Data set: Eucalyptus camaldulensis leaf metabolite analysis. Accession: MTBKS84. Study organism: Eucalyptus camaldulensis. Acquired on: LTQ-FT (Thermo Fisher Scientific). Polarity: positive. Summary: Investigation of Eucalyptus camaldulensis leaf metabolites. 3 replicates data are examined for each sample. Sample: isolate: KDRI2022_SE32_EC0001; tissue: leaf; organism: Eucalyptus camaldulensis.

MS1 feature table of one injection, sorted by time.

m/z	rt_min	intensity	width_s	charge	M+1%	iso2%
599.272	26.02	3.4e4	10	2	73	-
790.382	26.02	2.9e4	10	-	-	-
773.356	26.02	2.8e4	10	1	30	-
943.380	26.02	2.8e4	10	-	-	-
400.217	26.02	2.6e4	6	-	-	-
449.162	26.02	2.1e4	13	-	-	-
773.382	26.02	2.1e4	11	1	77	-
755.347	26.02	2.0e4	13	-	-	-
472.203	26.02	1.9e4	8	-	-	-
535.183	26.02	1.7e4	8	-	-	-
857.293	26.02	1.7e4	8	-	-	-
857.325	26.02	1.7e4	11	-	-	-
741.368	26.02	1.6e4	10	1	63	-
207.138	26.02	1.6e4	6	-	-	-
449.152	26.02	1.4e4	11	-	-	-
315.071	26.02	1.3e4	13	-	-	-
355.173	26.02	1.2e4	13	-	-	-
204.589	26.02	1.1e4	11	-	-	-
395.201	26.02	1.1e4	10	-	-	-
786.413	26.04	6.5e4	8	-	-	-
380.032	26.04	5.2e4	30	1	22	-
557.185	26.04	3.9e4	11	-	-	-
835.360	26.04	3.6e4	8	1	37	-
444.208	26.04	2.4e4	10	-	-	-
369.191	26.04	2.2e4	10	-	-	-
387.184	26.04	2.1e4	8	-	-	-
466.200	26.04	2.1e4	15	-	-	-
387.211	26.04	2.0e4	8	-	-	-
791.326	26.04	2.0e4	8	-	-	-
235.574	26.04	1.6e4	6	-	-	-
311.995	26.04	1.6e4	20	-	-	-
463.214	26.04	1.5e4	11	-	-	-
436.291	26.04	1.5e4	6	-	-	-
441.233	26.04	1.4e4	10	-	-	-
477.158	26.04	1.3e4	15	-	-	-
458.223	26.04	1.3e4	11	-	-	-
791.354	26.04	1.3e4	8	-	-	-
543.205	26.07	3.5e4	11	-	-	-
379.039	26.07	2.0e4	14	-	-	-
473.191	26.07	1.3e4	7	-	-	-
538.250	26.10	2.9e4	12	1	33	-
503.213	26.10	2.6e4	7	-	-	-
404.170	26.10	2.0e4	11	-	-	-
371.167	26.10	1.8e4	9	-	-	-
782.403	26.10	1.6e4	9	-	-	-
463.178	26.13	2.6e4	12	-	-	-
787.358	26.13	1.7e4	9	-	-	-
405.162	26.13	1.5e4	14	-	-	-
757.363	26.13	1.3e4	11	-	-	-
405.170	26.13	1.2e4	19	-	-	-
400.207	26.13	1.2e4	14	-	-	-
441.233	26.16	4.0e4	11	1	17	-
371.168	26.16	3.6e4	14	1	19	-
325.140	26.16	2.8e4	9	-	-	-
347.121	26.16	1.8e4	9	-	-	-
333.191	26.16	1.4e4	14	-	-	-
369.118	26.16	1.4e4	9	-	-	-
441.220	26.16	1.2e4	9	-	-	-
467.144	26.16	1.1e4	12	-	-	-
463.215	26.19	4.2e4	12	-	-	-
349.186	26.19	2.0e4	11	-	-	-
355.173	26.19	1.8e4	7	-	-	-
311.995	26.19	1.1e4	7	-	-	-
482.260	26.25	6.3e4	10	-	-	-
1111.346	26.25	1.9e4	11	-	-	-
487.199	26.25	1.2e4	9	-	-	-
463.179	26.27	5.5e4	15	1	21	-
458.224	26.27	3.9e4	19	1	25	-
377.042	26.27	2.8e4	35	-	-	-
379.039	26.27	2.1e4	25	-	-	-
293.119	26.27	1.3e4	27	-	-	-
635.232	26.33	2.3e4	12	-	-	-
630.276	26.33	2.1e4	10	-	-	-
613.249	26.33	2.0e4	12	-	-	-
370.170	26.36	2.9e4	6	-	-	-
587.293	26.38	3.8e4	9	-	-	-
515.210	26.38	1.6e4	15	-	-	-
466.236	26.38	1.4e4	6	-	-	-
510.255	26.38	1.4e4	16	-	-	-
303.135	26.41	2.0e4	16	-	-	-
655.279	26.41	1.9e4	8	-	-	-
537.315	26.41	1.8e4	10	1	46	-
329.159	26.41	1.6e4	9	-	-	-
303.139	26.41	1.3e4	9	-	-	-
298.180	26.41	1.3e4	11	-	-	-
236.184	26.41	1.2e4	21	-	-	-
1274.430	26.44	6.8e4	11	1	64	-
298.186	26.44	5.0e4	12	-	-	-
531.205	26.44	4.3e4	9	-	-	-
526.250	26.44	4.2e4	11	1	40	-
1279.384	26.44	3.3e4	11	1	73	-
375.117	26.44	2.8e4	13	-	-	-
649.305	26.44	2.7e4	9	-	-	-
727.264	26.44	2.6e4	10	-	-	-
563.174	26.44	1.9e4	13	-	-	-
558.219	26.44	1.7e4	12	-	-	-
375.122	26.44	1.6e4	8	-	-	-
767.369	26.44	1.6e4	8	-	-	-
555.203	26.44	1.4e4	18	-	-	-
335.134	26.44	1.3e4	12	-	-	-
